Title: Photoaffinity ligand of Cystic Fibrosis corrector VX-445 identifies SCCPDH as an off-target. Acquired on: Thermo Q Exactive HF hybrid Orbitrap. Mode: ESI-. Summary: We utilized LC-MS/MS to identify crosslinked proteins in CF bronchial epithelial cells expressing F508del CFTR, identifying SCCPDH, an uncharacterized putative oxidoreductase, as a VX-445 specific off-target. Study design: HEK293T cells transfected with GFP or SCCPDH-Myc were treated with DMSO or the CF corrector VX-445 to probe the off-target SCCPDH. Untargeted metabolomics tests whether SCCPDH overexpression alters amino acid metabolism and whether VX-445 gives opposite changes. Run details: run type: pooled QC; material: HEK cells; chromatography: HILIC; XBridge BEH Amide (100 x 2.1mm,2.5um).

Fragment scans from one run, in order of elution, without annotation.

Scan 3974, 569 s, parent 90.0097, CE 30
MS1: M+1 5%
53.5026	32
53.9547	32
54.1865	33
55.8971	34
90.0098	999

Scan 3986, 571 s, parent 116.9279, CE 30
57.6446	12
99.9258	254
113.9455	13
116.9278	999

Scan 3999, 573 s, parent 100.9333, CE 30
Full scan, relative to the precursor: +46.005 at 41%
52.9109	101
71.5237	113
100.9332	999

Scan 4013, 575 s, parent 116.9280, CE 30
53.1425	11
80.6965	11
99.9255	243
116.9276	999

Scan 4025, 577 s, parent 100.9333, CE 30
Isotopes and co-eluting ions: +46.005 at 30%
50.9296	98
60.3757	112
64.4876	107
65.2669	111
67.6894	106
97.2767	117
100.9334	999

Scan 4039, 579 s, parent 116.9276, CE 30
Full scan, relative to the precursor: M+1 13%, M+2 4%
83.9957	11
86.0559	10
99.9258	236
116.9279	999

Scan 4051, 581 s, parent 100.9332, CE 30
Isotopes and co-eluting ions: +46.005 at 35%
61.2983	141
65.2401	155
100.9332	999

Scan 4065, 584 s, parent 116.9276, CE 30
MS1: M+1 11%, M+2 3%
56.2829	12
67.5682	13
67.9394	12
99.9259	257
116.9278	999

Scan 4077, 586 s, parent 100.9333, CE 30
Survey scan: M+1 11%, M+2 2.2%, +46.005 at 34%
55.1134	114
57.9905	118
87.3533	125
100.9333	999

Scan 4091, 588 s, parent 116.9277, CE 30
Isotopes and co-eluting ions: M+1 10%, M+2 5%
73.2235	14
99.9259	251
116.9279	999

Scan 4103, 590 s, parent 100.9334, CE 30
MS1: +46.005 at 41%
54.9455	158
55.0748	138
100.9333	999

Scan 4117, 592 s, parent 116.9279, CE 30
72.0054	11
82.9715	16
99.9258	263
116.9279	999

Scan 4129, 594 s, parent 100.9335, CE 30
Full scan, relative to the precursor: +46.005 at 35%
64.9758	118
92.8059	125
100.9334	999

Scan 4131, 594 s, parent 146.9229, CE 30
60.1919	497
90.9334	644
102.9480	999

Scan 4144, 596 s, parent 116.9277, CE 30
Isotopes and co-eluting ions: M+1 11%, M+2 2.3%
57.0870	11
61.1355	11
79.2431	11
99.9259	219
116.9279	999

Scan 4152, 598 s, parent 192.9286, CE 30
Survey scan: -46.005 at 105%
55.8039	591
58.5574	677
90.9334	999
144.0513	649

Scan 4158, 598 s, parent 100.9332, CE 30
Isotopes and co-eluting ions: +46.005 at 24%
54.5655	111
55.1287	100
82.8061	107
96.9466	110
100.9332	999

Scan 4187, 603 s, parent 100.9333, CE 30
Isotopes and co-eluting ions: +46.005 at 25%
66.9262	75
97.1108	82
97.1171	83
100.9331	999

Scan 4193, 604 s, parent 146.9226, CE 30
50.5410	485
63.7134	407
68.9956	657
79.5176	534
87.1304	446
102.9487	999
127.7391	478

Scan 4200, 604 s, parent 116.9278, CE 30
74.8713	14
79.4200	13
99.9258	252
116.9278	999

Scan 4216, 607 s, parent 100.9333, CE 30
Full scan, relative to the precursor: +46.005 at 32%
99.9258	998
100.9259	181
100.9332	999

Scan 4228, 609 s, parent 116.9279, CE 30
73.0293	12
88.8830	12
99.9255	237
116.9276	999

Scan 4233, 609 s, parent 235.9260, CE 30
60.5313	762
61.7399	656
82.2621	943
88.4135	759
103.9199	987
131.0760	669
183.7061	776
211.3616	999

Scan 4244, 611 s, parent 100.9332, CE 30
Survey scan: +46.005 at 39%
54.7097	123
56.1177	124
69.4283	123
73.1708	125
100.9329	999

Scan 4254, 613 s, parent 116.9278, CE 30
54.1800	10
99.9256	223
113.6211	10
116.9276	999

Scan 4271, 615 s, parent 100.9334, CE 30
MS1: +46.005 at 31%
50.2852	101
51.1720	110
52.5176	123
100.9333	999

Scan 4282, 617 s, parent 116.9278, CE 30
71.0050	10
99.9258	253
105.9259	13
116.9278	999

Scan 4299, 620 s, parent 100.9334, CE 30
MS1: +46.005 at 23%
99.9258	999
100.9333	909

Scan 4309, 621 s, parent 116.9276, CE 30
88.9917	16
99.9257	259
104.9856	330
116.9276	999

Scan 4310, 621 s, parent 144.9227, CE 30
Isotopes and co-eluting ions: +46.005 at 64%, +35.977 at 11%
55.7002	763
85.2910	847
99.8493	802
115.1604	999

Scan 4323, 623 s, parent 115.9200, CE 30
65.0146	40
79.9500	41
89.0146	112
99.9259	175
102.9884	85
103.9892	999
104.9858	91
112.9044	34
115.9201	93

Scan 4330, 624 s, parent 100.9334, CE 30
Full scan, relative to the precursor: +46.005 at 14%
52.5333	87
100.9333	999

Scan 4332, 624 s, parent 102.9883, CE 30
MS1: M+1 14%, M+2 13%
67.1780	959
78.6839	945
79.8097	969
82.8983	999
94.6614	980
98.2678	993

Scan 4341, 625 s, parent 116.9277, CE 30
99.9259	273
102.9889	12
104.9859	308
116.9279	999

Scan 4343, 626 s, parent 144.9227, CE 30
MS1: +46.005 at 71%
68.8157	954
102.7915	999
110.6421	957
127.3281	886

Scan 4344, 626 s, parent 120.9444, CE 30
71.0186	703
78.9587	887
96.9599	999
104.0440	885
110.0212	775

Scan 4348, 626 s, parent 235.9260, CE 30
53.6378	999
59.2493	902
67.3564	955
68.5503	883

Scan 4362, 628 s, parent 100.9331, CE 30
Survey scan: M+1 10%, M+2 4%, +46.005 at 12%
96.8773	61
100.9334	999

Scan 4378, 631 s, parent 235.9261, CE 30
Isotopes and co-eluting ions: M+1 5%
63.7725	561
94.5281	487
99.8004	486
103.9203	901
104.1594	597
106.9431	597
120.7283	493
139.1878	519
146.9375	603
212.6857	999

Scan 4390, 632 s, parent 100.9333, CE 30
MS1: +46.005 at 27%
53.8823	131
62.7544	112
73.6783	117
76.4572	107
79.3758	118
100.9333	999

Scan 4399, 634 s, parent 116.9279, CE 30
51.6379	10
82.1947	12
99.9256	258
104.9857	32
116.9277	999

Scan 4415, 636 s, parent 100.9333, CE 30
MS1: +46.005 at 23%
58.1663	108
58.4926	99
60.5513	93
68.7333	92
100.9336	999

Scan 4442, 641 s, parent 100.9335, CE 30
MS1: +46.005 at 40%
51.4666	134
71.6228	150
100.9331	999

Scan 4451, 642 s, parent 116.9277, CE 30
70.8128	14
74.8667	14
93.0038	13
99.9259	230
116.9279	999

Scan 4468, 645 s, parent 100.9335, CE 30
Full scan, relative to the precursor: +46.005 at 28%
51.4643	110
60.1704	101
71.3245	121
71.4652	108
100.9333	999

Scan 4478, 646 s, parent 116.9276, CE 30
56.8193	14
60.3574	17
66.2021	15
99.9257	250
116.9277	999

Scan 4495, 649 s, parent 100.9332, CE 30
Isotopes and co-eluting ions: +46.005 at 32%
50.9168	108
79.9267	116
100.9333	999

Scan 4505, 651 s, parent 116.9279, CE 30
55.8389	12
74.7385	14
79.9299	12
99.9259	246
101.2875	14
116.9278	999

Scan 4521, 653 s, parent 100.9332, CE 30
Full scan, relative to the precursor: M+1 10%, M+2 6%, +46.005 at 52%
89.5405	143
93.2745	148
95.6189	138
96.1643	167
100.9332	999

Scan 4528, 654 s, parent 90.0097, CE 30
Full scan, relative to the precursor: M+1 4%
58.1372	37
77.2494	30
90.0096	999

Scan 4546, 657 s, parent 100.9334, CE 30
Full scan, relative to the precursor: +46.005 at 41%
80.7613	120
86.7367	133
91.0025	145
100.9332	999

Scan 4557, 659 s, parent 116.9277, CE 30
55.1845	16
71.6102	16
83.5831	18
90.0103	17
99.9256	270
116.9277	999

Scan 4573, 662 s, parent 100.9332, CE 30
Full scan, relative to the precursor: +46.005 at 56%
58.9537	156
100.9331	999

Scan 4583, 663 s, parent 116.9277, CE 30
56.4988	14
73.0295	20
81.8220	15
99.9258	242
116.9279	999

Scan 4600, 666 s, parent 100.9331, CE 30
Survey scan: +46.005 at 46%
54.4731	159
54.5630	140
55.6627	159
74.1595	166
81.4775	162
100.9334	999

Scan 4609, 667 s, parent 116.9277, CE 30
53.5278	18
60.0536	19
63.4119	23
99.9260	245
116.9279	999

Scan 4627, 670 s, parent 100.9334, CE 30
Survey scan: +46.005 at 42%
52.9890	153
65.0569	135
65.9322	137
100.9333	999

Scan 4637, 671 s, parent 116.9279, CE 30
55.5292	20
58.3403	20
60.3399	23
63.6473	22
65.2484	28
74.4467	21
99.9258	265
116.9280	999

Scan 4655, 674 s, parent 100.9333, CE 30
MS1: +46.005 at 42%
64.9685	229
100.9332	999

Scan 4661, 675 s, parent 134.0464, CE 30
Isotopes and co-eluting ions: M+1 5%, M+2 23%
55.7141	55
60.1672	54
66.3522	54
70.0201	66
84.5184	61
97.8478	59
98.3558	58
107.0355	302
134.0464	999
